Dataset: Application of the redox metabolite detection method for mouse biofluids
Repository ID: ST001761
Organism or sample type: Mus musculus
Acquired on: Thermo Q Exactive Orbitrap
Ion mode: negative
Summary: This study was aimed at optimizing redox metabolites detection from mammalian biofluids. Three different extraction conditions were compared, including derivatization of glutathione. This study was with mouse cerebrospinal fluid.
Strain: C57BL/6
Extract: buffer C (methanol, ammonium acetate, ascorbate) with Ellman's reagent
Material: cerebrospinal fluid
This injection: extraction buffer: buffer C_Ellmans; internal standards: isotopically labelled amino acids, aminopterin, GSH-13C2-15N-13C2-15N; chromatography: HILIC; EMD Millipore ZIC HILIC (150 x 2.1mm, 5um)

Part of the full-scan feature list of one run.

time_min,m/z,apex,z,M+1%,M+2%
6.73,148.995,8.8e5,-,-,-
6.73,350.977,8.2e5,-,-,-
6.73,275.014,7.9e5,-,-,-
6.73,138.021,7.4e5,-,-,-
6.73,276.989,7.4e5,-,-,-
6.73,303.976,7.0e5,-,-,-
6.73,362.995,7.0e5,1,15,-
6.73,178.993,6.2e5,-,-,-
6.73,75.009,4.7e5,-,-,-
6.73,228.014,4.7e5,-,-,-
6.73,321.987,4.3e5,-,-,-
6.73,261.982,4.1e5,-,-,-
6.73,121.000,3.6e5,-,-,-
6.73,416.950,3.6e5,-,-,-
6.73,107.992,3.2e5,-,-,-
6.73,193.009,3.1e5,-,-,-
6.73,520.966,3.0e5,1,29,-
6.73,277.997,2.6e5,-,-,-
6.73,184.962,2.5e5,-,-,-
6.73,398.959,2.4e5,-,-,-
6.73,330.049,2.3e5,-,-,-
6.73,365.977,1.8e5,-,-,-
6.73,227.006,1.7e5,-,-,-
6.73,379.009,1.6e5,-,-,-
6.73,422.999,1.6e5,-,-,-
6.73,292.966,1.5e5,-,-,-
6.73,531.947,1.4e5,-,-,-
6.73,381.973,1.3e5,-,-,-
6.73,222.983,1.2e5,-,-,-
6.73,365.996,1.1e5,-,-,-
6.73,408.049,1.1e5,-,-,-
6.73,460.904,1.1e5,-,-,-
6.73,588.000,9.8e4,-,-,-
6.73,410.961,9.4e4,-,-,-
6.73,381.984,9.4e4,-,-,-
6.73,459.912,7.9e4,-,-,-
6.73,393.040,7.5e4,-,-,-
6.73,302.054,6.9e4,-,-,-
6.73,408.983,6.9e4,-,-,-
6.73,410.049,6.6e4,-,-,-
6.73,372.959,6.0e4,-,-,-
6.76,231.014,1.3e5,-,-,-
6.76,323.009,6.3e4,-,-,-
6.78,197.999,2.7e5,-,-,-
6.78,191.031,1.8e5,-,-,-
6.78,335.024,9.3e4,-,-,-
6.81,322.006,4.1e5,-,-,-
6.81,227.204,3.5e5,-,-,-
6.81,319.991,2.2e5,1,13,-
6.81,278.016,2.0e5,-,-,-
6.81,334.025,1.7e5,-,-,-
6.81,205.162,8.2e4,-,-,-
6.81,525.048,6.6e4,-,-,-
6.81,135.946,6.6e4,-,-,-
6.81,118.042,6.4e4,-,-,-
6.83,275.983,1.2e6,-,-,-
6.83,122.992,1.1e6,-,-,-
6.83,273.980,1.1e6,1,11,8
6.83,155.002,9.5e5,-,-,-
6.83,276.991,9.1e5,-,-,-
6.83,321.989,8.1e5,-,-,-
6.83,303.978,7.9e5,1,15,9
6.83,184.963,7.2e5,-,-,-
6.83,458.913,6.1e5,-,-,-
6.83,155.995,5.9e5,-,-,-
6.83,261.984,4.6e5,-,-,-
6.83,409.048,4.5e5,-,-,-
6.83,520.970,4.4e5,1,21,-
6.83,200.020,4.3e5,-,-,-
6.83,193.010,4.2e5,-,-,-
6.83,277.999,4.2e5,-,-,-
6.83,275.017,4.1e5,-,-,-
6.83,587.000,4.1e5,1,33,-
6.83,232.976,3.8e5,-,-,-
6.83,398.961,3.5e5,-,-,-
6.83,362.998,3.5e5,-,-,-
6.83,242.985,3.3e5,-,-,-
6.83,330.051,3.3e5,-,-,-
6.83,228.016,3.2e5,-,-,-
6.83,121.001,2.8e5,-,-,-
6.83,107.993,2.8e5,-,-,-
6.83,227.008,2.8e5,-,-,-
6.83,365.980,2.6e5,-,-,-
6.83,124.996,2.1e5,-,-,-
6.83,124.993,2.0e5,-,-,-
6.83,423.001,1.9e5,-,-,-
6.83,379.011,1.9e5,-,-,-
6.83,135.988,1.8e5,-,-,-
6.83,233.984,1.8e5,-,-,-
6.83,594.986,1.7e5,-,-,-
6.83,410.964,1.6e5,-,-,-
6.83,301.015,1.5e5,-,-,-
6.83,151.042,1.5e5,-,-,-
6.83,292.968,1.4e5,-,-,-
6.83,460.909,1.3e5,-,-,-
6.83,381.974,1.3e5,-,-,-
6.83,168.986,1.3e5,-,-,-
6.83,222.985,1.2e5,-,-,-
6.83,277.947,1.2e5,-,-,-
6.83,277.979,1.2e5,-,-,-
6.83,243.064,1.0e5,-,-,-
6.83,261.976,9.2e4,-,-,-
6.83,381.987,9.1e4,-,-,-
6.83,661.130,9.0e4,-,-,-
6.83,408.986,8.7e4,-,-,-
6.83,408.050,8.2e4,-,-,-
6.83,366.992,7.9e4,-,-,-
6.83,300.040,7.2e4,-,-,-
6.83,372.962,6.6e4,-,-,-
6.83,244.010,6.5e4,-,-,-
6.83,233.032,6.3e4,-,-,-
6.83,128.998,6.1e4,-,-,-
6.83,136.042,6.0e4,-,-,-
6.83,212.005,6.0e4,-,-,-
6.83,141.094,5.8e4,-,-,-
6.83,93.020,5.8e4,-,-,-
6.83,266.153,5.5e4,-,-,-
6.85,228.999,3.2e5,-,-,-
6.85,278.987,5.9e4,-,-,-
6.86,89.026,9.2e5,1,5,-
6.86,242.031,8.8e5,-,-,-
6.86,260.998,8.3e5,1,21,-
6.86,157.125,7.0e5,-,-,-
6.86,289.033,5.9e5,-,-,-
6.86,99.010,4.9e5,-,-,-
6.86,135.032,4.5e5,-,-,-
6.86,276.000,3.9e5,-,-,-
6.86,76.971,3.0e5,-,-,-
6.86,253.220,2.8e5,-,-,-
6.86,117.021,2.7e5,-,-,-
6.86,130.016,2.6e5,-,-,-
6.86,80.966,2.3e5,-,-,-
6.86,165.021,1.9e5,-,-,-
6.86,166.056,1.9e5,-,-,-
6.86,95.981,1.8e5,-,-,-
6.86,101.062,1.7e5,-,-,-
6.86,274.004,1.4e5,-,-,-
6.86,96.978,1.3e5,-,-,-
6.86,396.935,8.5e4,-,-,-
6.86,408.055,8.4e4,-,-,-
6.86,297.158,8.2e4,-,-,-
6.86,245.042,7.8e4,-,-,-
6.86,249.153,6.0e4,-,-,-
6.88,111.011,9.4e5,-,-,-
6.88,173.012,8.7e5,-,-,-
6.88,151.028,1.0e5,-,-,-
6.91,115.005,4.5e5,-,-,-
6.91,175.027,3.1e5,-,-,-
6.91,199.993,5.4e4,-,-,-
6.95,364.995,9.6e5,-,-,-
6.95,332.067,7.4e4,-,-,-
6.96,350.979,1.0e6,1,16,15
6.96,178.994,9.2e5,-,-,-
6.96,275.982,8.9e5,-,-,-
6.96,111.010,8.5e5,-,-,-
6.96,273.979,6.2e5,-,-,-
6.96,143.109,6.2e5,1,12,-
6.96,148.996,5.8e5,-,-,-
6.96,303.978,5.3e5,-,-,-
6.96,276.991,5.1e5,-,-,-
6.96,184.963,4.8e5,-,-,-
6.96,321.989,4.7e5,-,-,-
6.96,416.952,4.3e5,1,18,-
6.96,330.050,3.6e5,-,-,-
6.96,196.981,3.4e5,-,-,-
6.96,228.015,3.2e5,-,-,-
6.96,362.997,3.0e5,1,27,-
6.96,398.960,2.9e5,-,-,-
6.96,275.016,2.9e5,1,23,-
6.96,520.969,2.8e5,-,-,-
6.96,277.999,2.7e5,-,-,-
6.96,106.997,2.6e5,-,-,-
6.96,261.983,2.4e5,-,-,-
6.96,98.744,2.3e5,-,-,-
6.96,365.979,2.0e5,-,-,-
6.96,129.018,2.0e5,-,-,-
6.96,531.949,2.0e5,-,-,-
6.96,423.001,2.0e5,-,-,-
6.96,232.976,2.0e5,-,-,-
6.96,121.000,1.9e5,-,-,-
6.96,154.986,1.9e5,-,-,-
6.96,222.984,1.8e5,-,-,-
6.96,335.021,1.8e5,-,-,-
6.96,379.011,1.7e5,-,-,-
6.96,227.007,1.5e5,-,-,-
6.96,242.984,1.4e5,-,-,-
6.96,277.946,1.3e5,-,-,-
6.96,381.974,1.2e5,-,-,-
6.96,292.967,1.2e5,-,-,-
6.96,243.034,1.2e5,-,-,-
6.96,290.036,1.2e5,-,-,-
6.96,594.985,1.1e5,-,-,-
6.96,415.014,1.1e5,1,22,-
6.96,151.995,8.9e4,-,-,-
6.96,384.056,8.8e4,-,-,-
6.96,301.015,8.6e4,-,-,-
6.96,174.043,8.5e4,-,-,-
6.96,300.040,7.9e4,-,-,-
6.96,233.034,7.1e4,-,-,-
6.96,249.173,6.8e4,-,-,-
6.96,297.886,6.5e4,-,-,-
6.96,154.005,6.4e4,-,-,-
6.96,459.913,5.7e4,-,-,-
6.98,281.252,6.6e5,-,-,-
6.98,197.979,9.2e4,-,-,-
6.98,154.016,8.5e4,-,-,-
7.01,165.043,5.8e5,1,6,-
7.01,87.010,5.5e5,-,-,-
7.01,177.094,2.3e5,-,-,-
7.01,122.087,1.9e5,-,-,-
7.01,122.026,6.4e4,-,-,-
7.03,93.035,1.5e5,-,-,-
7.03,187.100,1.5e5,-,-,-
7.03,118.042,5.8e4,-,-,-
7.06,229.990,4.8e5,1,9,9
7.06,197.998,3.1e5,-,-,-
7.06,260.997,2.8e5,1,15,11
7.06,276.992,2.0e5,-,-,-
7.06,129.025,1.9e5,-,-,-
7.06,350.981,1.8e5,-,-,-
7.06,191.031,1.3e5,-,-,-
7.06,321.990,1.2e5,-,-,-
7.06,198.989,1.2e5,-,-,-
7.06,362.999,1.2e5,-,-,-
7.06,275.984,1.1e5,-,-,-
7.06,303.979,8.2e4,-,-,-
7.06,170.012,7.7e4,-,-,-
7.06,152.998,7.7e4,-,-,-
7.06,273.981,7.6e4,-,-,-
7.06,398.962,6.3e4,-,-,-
7.06,531.952,5.9e4,-,-,-
7.06,174.014,5.8e4,-,-,-
7.08,89.026,7.8e5,-,-,-
7.08,143.110,5.9e5,-,-,-
7.08,145.016,4.2e5,-,-,-
7.08,130.024,2.4e5,-,-,-
7.08,80.966,1.9e5,-,-,-
7.08,83.015,1.7e5,-,-,-
7.08,110.026,1.5e5,-,-,-
7.08,549.994,7.4e4,-,-,-
7.08,135.947,6.8e4,-,-,-
7.10,332.068,6.4e4,-,-,-
7.11,87.010,5.9e5,-,-,-
7.11,254.018,4.3e5,-,-,-
7.11,143.001,3.0e5,-,-,-
7.11,192.025,2.5e5,-,-,-
7.11,122.087,2.4e5,-,-,-
7.11,116.073,1.3e5,-,-,-
7.11,189.006,8.2e4,-,-,-
7.11,213.188,5.4e4,-,-,-
7.13,95.982,1.5e5,-,-,-
7.16,105.021,5.8e5,-,-,-
7.16,394.999,1.3e5,1,17,-
7.16,321.990,8.1e4,-,-,-
7.16,100.005,5.9e4,-,-,-
7.18,91.023,8.5e5,-,-,-
7.18,394.991,1.9e5,-,-,-
7.18,197.998,1.4e5,-,-,-
7.18,197.980,1.4e5,-,-,-
7.18,129.025,1.2e5,-,-,-
7.18,395.004,1.1e5,-,-,-
7.21,383.052,4.4e5,-,-,-
7.21,85.031,3.8e5,-,-,-
7.21,102.021,1.7e5,-,-,-
7.21,228.996,7.1e4,-,-,-
7.21,213.004,6.4e4,-,-,-
7.21,198.006,5.9e4,-,-,-
7.21,133.016,5.8e4,-,-,-
7.21,137.037,5.7e4,-,-,-
7.23,165.042,5.7e5,1,6,-
7.23,209.033,4.7e5,-,-,-
7.23,121.031,2.9e5,-,-,-
7.23,171.141,2.8e5,-,-,-
7.23,128.037,2.5e5,-,-,-
7.23,110.026,1.6e5,-,-,-
7.26,90.972,1.3e5,-,-,-
7.26,578.938,9.0e4,1,25,11
7.26,291.012,6.8e4,-,-,-
7.26,182.966,6.3e4,-,-,-
7.26,133.088,6.2e4,-,-,-
7.31,91.023,7.9e5,-,-,-
7.31,111.009,6.9e5,-,-,-
7.31,117.020,2.6e5,-,-,-
7.31,95.981,1.7e5,-,-,-
7.31,215.014,1.1e5,-,-,-
7.31,323.001,8.5e4,-,-,-
7.31,205.162,7.2e4,-,-,-
7.31,185.157,5.8e4,-,-,-
7.33,120.071,1.0e5,-,-,-
7.33,232.010,7.5e4,-,-,-
7.35,426.941,4.8e5,1,15,13
7.35,259.986,2.5e5,-,-,-
7.35,305.035,1.5e5,-,-,-
7.35,260.995,1.2e5,1,16,-
7.35,276.990,7.3e4,-,-,-
7.35,586.997,7.2e4,-,-,-
7.35,321.987,6.2e4,-,-,-
7.36,219.033,4.6e5,-,-,-
7.36,286.922,2.2e5,-,-,-
7.36,96.979,1.1e5,-,-,-
7.36,218.037,1.1e5,-,-,-
7.38,99.010,3.9e5,-,-,-
7.38,76.971,2.8e5,-,-,-
7.38,106.024,1.5e5,-,-,-
7.38,171.104,1.1e5,-,-,-
7.38,288.921,9.8e4,-,-,-
7.38,192.975,5.4e4,-,-,-
7.41,111.010,6.7e5,-,-,-
7.41,115.077,3.5e5,-,-,-
7.41,297.050,2.0e5,-,-,-
7.41,120.071,1.6e5,-,-,-
7.41,197.980,6.3e4,-,-,-
7.41,365.972,6.1e4,-,-,-
7.43,89.025,6.5e5,-,-,-
7.43,135.031,4.8e5,-,-,-
7.43,275.004,3.8e5,-,-,-
7.43,128.000,1.2e5,-,-,-
7.46,135.972,9.2e5,-,-,-
7.46,138.987,4.5e5,-,-,-
7.46,341.978,1.4e5,1,14,27
7.46,213.984,1.2e5,-,-,-
7.46,146.026,6.3e4,-,-,-
7.48,364.994,1.1e6,-,-,-
7.48,260.995,6.8e5,1,15,11
7.48,350.978,5.0e5,1,17,-
7.48,321.988,3.7e5,1,10,-
7.48,276.990,3.5e5,-,-,-
7.48,303.977,2.6e5,-,-,-
7.48,273.978,2.6e5,-,-,-
7.48,275.982,2.5e5,-,-,-
7.48,416.951,2.4e5,1,18,-
7.48,586.998,2.2e5,1,19,-
7.48,277.998,2.2e5,-,-,-
7.48,261.982,1.8e5,-,-,-
7.48,409.047,1.6e5,-,-,-
7.48,365.979,1.6e5,-,-,-
7.48,391.037,1.6e5,-,-,-
7.48,398.959,1.6e5,-,-,-
7.48,275.015,1.4e5,-,-,-
7.48,362.997,1.3e5,-,-,-
7.48,410.963,1.2e5,-,-,-
7.48,531.947,1.2e5,-,-,-
7.48,381.973,9.2e4,-,-,-
7.48,332.065,8.7e4,-,-,-
7.48,301.014,6.8e4,-,-,-
7.48,228.014,6.7e4,-,-,-
7.48,277.946,6.6e4,-,-,-
7.48,292.967,6.2e4,-,-,-
7.48,338.961,6.0e4,-,-,-
7.48,229.988,1.1e6,1,15,9
7.48,178.994,4.9e5,-,-,-
7.48,138.021,4.6e5,-,-,-
7.48,110.992,3.8e5,-,-,-
7.48,122.992,3.5e5,-,-,-
7.48,130.016,3.5e5,-,-,-
7.48,220.181,3.2e5,-,-,-
7.48,148.995,2.3e5,-,-,-
7.48,184.963,1.6e5,-,-,-
7.48,193.009,1.6e5,-,-,-
7.48,129.093,1.5e5,-,-,-
7.48,423.000,1.4e5,-,-,-
7.48,98.744,1.2e5,-,-,-
7.48,379.010,1.2e5,-,-,-
7.48,196.981,1.1e5,-,-,-
7.48,154.986,7.7e4,-,-,-
7.48,185.970,7.2e4,-,-,-
7.48,118.016,5.9e4,-,-,-
7.48,200.021,5.8e4,-,-,-
7.48,381.985,5.7e4,-,-,-
7.51,190.095,3.8e5,-,-,-
7.51,206.033,1.1e5,-,-,-
7.51,92.023,5.8e4,-,-,-
7.53,197.997,1.1e5,-,-,-
7.53,151.062,9.1e4,-,-,-
7.53,366.015,5.8e4,-,-,-
7.56,87.009,5.3e5,-,-,-
7.56,99.010,4.1e5,-,-,-
7.56,85.030,2.7e5,-,-,-
7.56,180.068,1.4e5,-,-,-
7.58,110.992,1.1e6,-,-,-
7.58,364.994,1.1e6,-,-,-
7.58,122.992,7.7e5,-,-,-
7.58,321.987,7.4e5,-,-,-
7.58,178.993,7.4e5,-,-,-
7.58,276.989,7.1e5,-,-,-
7.58,275.981,6.6e5,-,-,-
7.58,273.978,6.0e5,1,16,-
7.58,184.962,5.8e5,-,-,-
7.58,303.977,5.7e5,-,-,-
7.58,199.985,5.2e5,1,9,-
7.58,277.997,4.5e5,-,-,-
7.58,416.950,3.7e5,-,-,-
7.58,148.995,3.4e5,-,-,-
7.58,228.014,3.3e5,-,-,-
7.58,261.982,3.0e5,-,-,-
7.58,231.984,2.9e5,-,-,-
7.58,362.996,2.7e5,-,-,-
7.58,275.015,2.7e5,-,-,-
7.58,193.009,2.7e5,-,-,-
7.58,330.049,2.7e5,1,27,-
